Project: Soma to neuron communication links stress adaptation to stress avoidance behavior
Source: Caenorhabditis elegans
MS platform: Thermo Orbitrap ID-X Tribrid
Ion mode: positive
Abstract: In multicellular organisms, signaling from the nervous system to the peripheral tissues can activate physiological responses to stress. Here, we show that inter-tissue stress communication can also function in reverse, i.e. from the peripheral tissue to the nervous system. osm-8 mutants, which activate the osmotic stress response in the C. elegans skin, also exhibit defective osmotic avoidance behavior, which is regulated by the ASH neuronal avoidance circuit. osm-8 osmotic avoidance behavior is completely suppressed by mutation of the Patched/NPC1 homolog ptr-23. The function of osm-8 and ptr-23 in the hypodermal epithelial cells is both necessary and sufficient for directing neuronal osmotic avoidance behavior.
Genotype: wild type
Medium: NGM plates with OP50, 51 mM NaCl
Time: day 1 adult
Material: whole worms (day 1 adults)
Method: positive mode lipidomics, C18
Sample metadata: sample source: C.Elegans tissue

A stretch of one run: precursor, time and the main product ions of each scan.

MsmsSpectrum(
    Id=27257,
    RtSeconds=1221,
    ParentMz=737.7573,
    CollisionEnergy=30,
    peaks=[(88.1116,100),(295.2867,20),(512.0939,19),(88.1058,19),(251.7772,19),(274.9641,19),(118.0440,18),(329.8308,17),(532.7270,17)]
)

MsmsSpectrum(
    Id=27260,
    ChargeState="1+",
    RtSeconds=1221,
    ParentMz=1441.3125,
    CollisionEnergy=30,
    peaks=[(234.2622,100),(505.7952,96),(195.7190,93)]
)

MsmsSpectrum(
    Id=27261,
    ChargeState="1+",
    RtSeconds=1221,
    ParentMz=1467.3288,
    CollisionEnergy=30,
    peaks=[(291.4905,100),(334.1218,91),(435.8292,90),(549.2212,89)]
)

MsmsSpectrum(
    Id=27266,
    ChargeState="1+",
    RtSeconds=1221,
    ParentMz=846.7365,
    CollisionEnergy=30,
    peaks=[(102.9840,100),(548.4771,96),(666.8447,96),(656.7045,91),(623.2725,91)]
)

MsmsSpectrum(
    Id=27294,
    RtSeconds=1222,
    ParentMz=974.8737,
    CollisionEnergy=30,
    peaks=[(826.1671,100),(350.4687,99)]
)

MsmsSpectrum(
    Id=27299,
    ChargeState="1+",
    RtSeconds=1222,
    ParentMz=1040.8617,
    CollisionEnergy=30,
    peaks=[(445.7245,100),(430.7180,70),(130.2999,64),(674.5974,62)]
)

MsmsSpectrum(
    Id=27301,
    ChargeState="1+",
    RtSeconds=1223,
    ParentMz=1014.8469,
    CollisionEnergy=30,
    peaks=[(363.9104,100),(188.9796,89)]
)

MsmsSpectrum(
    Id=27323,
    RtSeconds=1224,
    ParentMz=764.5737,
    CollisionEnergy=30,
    peaks=[(88.1119,100),(102.1276,10)]
)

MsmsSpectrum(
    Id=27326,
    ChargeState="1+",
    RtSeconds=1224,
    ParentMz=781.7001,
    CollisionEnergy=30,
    peaks=[(522.4625,100),(102.1280,79),(523.4640,49),(146.1185,42),(108.0015,37),(95.0853,37)]
)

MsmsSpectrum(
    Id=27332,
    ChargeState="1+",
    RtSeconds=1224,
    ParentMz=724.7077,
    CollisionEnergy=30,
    peaks=[(175.1826,100),(549.0145,94),(76.9234,92),(87.0437,90)]
)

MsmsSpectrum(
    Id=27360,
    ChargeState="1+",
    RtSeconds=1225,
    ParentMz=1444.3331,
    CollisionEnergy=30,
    peaks=[(383.4157,100),(758.7089,94)]
)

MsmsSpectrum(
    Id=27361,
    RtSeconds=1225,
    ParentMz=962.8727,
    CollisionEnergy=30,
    peaks=[(340.3182,100),(341.3277,64),(472.4925,61),(265.7739,59),(131.0352,54)]
)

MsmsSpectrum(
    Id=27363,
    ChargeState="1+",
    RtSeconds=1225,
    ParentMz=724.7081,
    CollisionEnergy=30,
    peaks=[(325.6046,100),(156.8065,85),(446.1916,84),(190.4315,77),(173.2622,74)]
)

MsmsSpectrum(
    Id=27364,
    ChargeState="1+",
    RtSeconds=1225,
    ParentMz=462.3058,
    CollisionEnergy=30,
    peaks=[(88.1117,100),(102.1272,63),(381.9006,13),(62.5916,12),(129.1964,12),(89.8267,11)]
)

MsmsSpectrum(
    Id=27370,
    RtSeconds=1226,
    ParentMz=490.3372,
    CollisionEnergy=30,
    peaks=[(88.1118,100),(102.1276,62),(123.0552,20),(265.0690,17)]
)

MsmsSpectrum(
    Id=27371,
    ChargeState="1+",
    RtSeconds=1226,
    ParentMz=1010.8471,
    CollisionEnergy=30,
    peaks=[(310.3112,100),(604.5734,90),(603.5706,85),(590.5544,47),(133.9171,43),(280.2484,40),(122.8704,40),(330.3559,37)]
)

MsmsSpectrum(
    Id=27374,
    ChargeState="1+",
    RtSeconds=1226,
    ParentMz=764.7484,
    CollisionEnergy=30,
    peaks=[(88.1119,100),(102.1275,30),(89.1152,5)]
)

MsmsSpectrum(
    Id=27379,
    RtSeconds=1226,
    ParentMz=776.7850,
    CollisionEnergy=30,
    peaks=[(102.1274,100)]
)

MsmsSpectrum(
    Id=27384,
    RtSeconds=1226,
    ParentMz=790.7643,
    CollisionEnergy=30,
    peaks=[(88.1119,100),(89.0598,3),(133.0864,2),(95.0850,2)]
)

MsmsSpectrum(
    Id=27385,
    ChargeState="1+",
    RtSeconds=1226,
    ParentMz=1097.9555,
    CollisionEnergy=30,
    peaks=[(310.3107,100),(307.3000,35),(658.5490,32),(589.5659,28),(121.1008,21),(148.9999,12)]
)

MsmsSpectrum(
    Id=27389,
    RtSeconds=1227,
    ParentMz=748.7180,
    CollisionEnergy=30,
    peaks=[(88.1120,100),(114.9013,62),(668.2571,60),(566.8485,55),(313.7407,44)]
)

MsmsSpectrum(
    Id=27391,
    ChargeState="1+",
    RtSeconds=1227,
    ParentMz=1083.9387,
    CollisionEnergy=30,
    peaks=[(310.3103,100),(589.5540,42),(307.3013,42),(658.5626,21),(206.1159,20),(431.2588,20),(138.1816,19),(451.2085,18),(1073.0234,18),(505.0719,18)]
)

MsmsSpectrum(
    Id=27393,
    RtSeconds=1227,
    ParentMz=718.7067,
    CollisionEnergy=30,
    peaks=[(88.1122,100),(479.5284,58),(113.8721,57),(644.3069,57),(89.0601,52)]
)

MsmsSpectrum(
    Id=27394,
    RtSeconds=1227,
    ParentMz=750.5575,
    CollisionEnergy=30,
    peaks=[(88.1119,100),(247.0323,3),(461.6998,3),(126.8834,3),(142.8171,2),(187.9553,2)]
)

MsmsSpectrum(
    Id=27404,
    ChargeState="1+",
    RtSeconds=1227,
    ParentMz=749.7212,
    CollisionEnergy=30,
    peaks=[(88.1118,100),(623.5206,6),(691.6565,6),(345.8572,6),(176.9989,6),(569.6076,6)]
)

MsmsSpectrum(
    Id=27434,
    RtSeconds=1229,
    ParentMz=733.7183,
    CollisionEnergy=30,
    peaks=[(133.0864,100),(147.3588,74),(139.4841,68),(147.9490,67),(86.3157,66)]
)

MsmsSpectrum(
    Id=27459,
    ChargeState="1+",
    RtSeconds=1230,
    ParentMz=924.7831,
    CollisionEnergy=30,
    peaks=[(605.5409,100),(135.1169,49),(410.7457,47),(195.1654,47),(606.5477,45),(554.0549,43),(152.9835,41),(187.8471,41),(265.1582,39),(145.9704,39)]
)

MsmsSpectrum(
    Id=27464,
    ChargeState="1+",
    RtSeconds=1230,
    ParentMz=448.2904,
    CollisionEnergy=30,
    peaks=[(88.1119,100),(102.1275,22),(64.4057,10),(223.8462,8),(61.6046,8)]
)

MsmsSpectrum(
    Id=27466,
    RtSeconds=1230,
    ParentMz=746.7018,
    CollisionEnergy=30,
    peaks=[(133.0857,100),(89.0597,89),(111.1166,55),(95.0851,54),(289.2515,39),(307.2647,35),(451.4085,33),(114.0873,30),(132.9301,30),(588.5268,29),(233.8959,29),(184.2225,28)]
)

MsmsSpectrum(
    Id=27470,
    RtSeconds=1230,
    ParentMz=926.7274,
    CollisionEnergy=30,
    peaks=[(926.7360,100),(589.5233,44),(102.1277,38),(404.9311,20),(464.5587,19)]
)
